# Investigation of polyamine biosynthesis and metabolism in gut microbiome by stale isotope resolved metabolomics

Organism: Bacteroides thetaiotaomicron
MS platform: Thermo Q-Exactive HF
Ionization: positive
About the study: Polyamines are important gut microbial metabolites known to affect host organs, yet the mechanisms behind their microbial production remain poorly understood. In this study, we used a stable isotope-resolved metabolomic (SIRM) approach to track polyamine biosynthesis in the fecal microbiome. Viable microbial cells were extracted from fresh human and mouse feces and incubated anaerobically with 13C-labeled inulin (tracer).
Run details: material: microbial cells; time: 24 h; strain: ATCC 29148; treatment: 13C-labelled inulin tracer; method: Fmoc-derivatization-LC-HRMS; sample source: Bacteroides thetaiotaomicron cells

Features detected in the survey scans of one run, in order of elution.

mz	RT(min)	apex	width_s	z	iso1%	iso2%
265.253	12.60	3.9e6	8	1	21	-
417.321	12.60	3.2e6	7	1	25	4
421.346	12.60	2.3e6	10	1	35	-
555.225	12.60	2.3e6	97	-	-	-
434.348	12.60	1.1e6	8	1	31	-
300.290	12.60	7.6e5	9	1	22	-
561.275	12.61	6.6e6	8	1	40	10
83.061	12.61	4.9e6	6	-	-	-
97.077	12.61	1.9e6	10	-	-	-
112.087	12.61	1.7e6	10	-	-	-
128.118	12.61	9.7e5	8	-	-	-
85.077	12.62	7.1e6	6	-	-	-
110.072	12.62	3.3e6	5	-	-	-
275.258	12.64	8.2e5	11	1	23	-
99.513	12.65	1.2e6	30	-	-	-
130.159	12.67	2.6e6	13	-	-	-
114.092	12.67	1.9e6	18	-	-	-
583.257	12.67	1.9e6	10	1	45	8
101.079	12.67	1.5e6	57	-	-	-
469.368	12.68	2.7e6	9	1	31	7
363.172	12.68	8.0e5	8	-	-	-
83.061	12.69	3.4e6	3	-	-	-
98.512	12.72	4.7e6	7	-	-	-
408.230	12.72	8.2e5	7	1	24	-
113.964	12.73	1.5e6	13	-	-	-
114.092	12.75	1.6e6	12	-	-	-
129.102	12.75	1.6e6	13	-	-	-
83.061	12.76	3.7e6	4	-	-	-
85.040	12.77	7.8e5	10	-	-	-
226.180	12.78	1.0e6	9	1	15	-
110.021	12.79	2.3e6	5	-	-	-
85.077	12.81	6.9e6	6	-	-	-
83.061	12.81	5.4e6	9	-	-	-
110.020	12.81	3.3e6	9	-	-	-
87.092	12.81	1.7e6	4	-	-	-
101.071	12.81	1.7e6	12	-	-	-
118.087	12.81	1.7e6	10	-	-	-
112.018	12.81	1.4e6	30	-	-	-
128.118	12.81	1.2e6	3	-	-	-
113.071	12.81	8.6e5	9	-	-	-
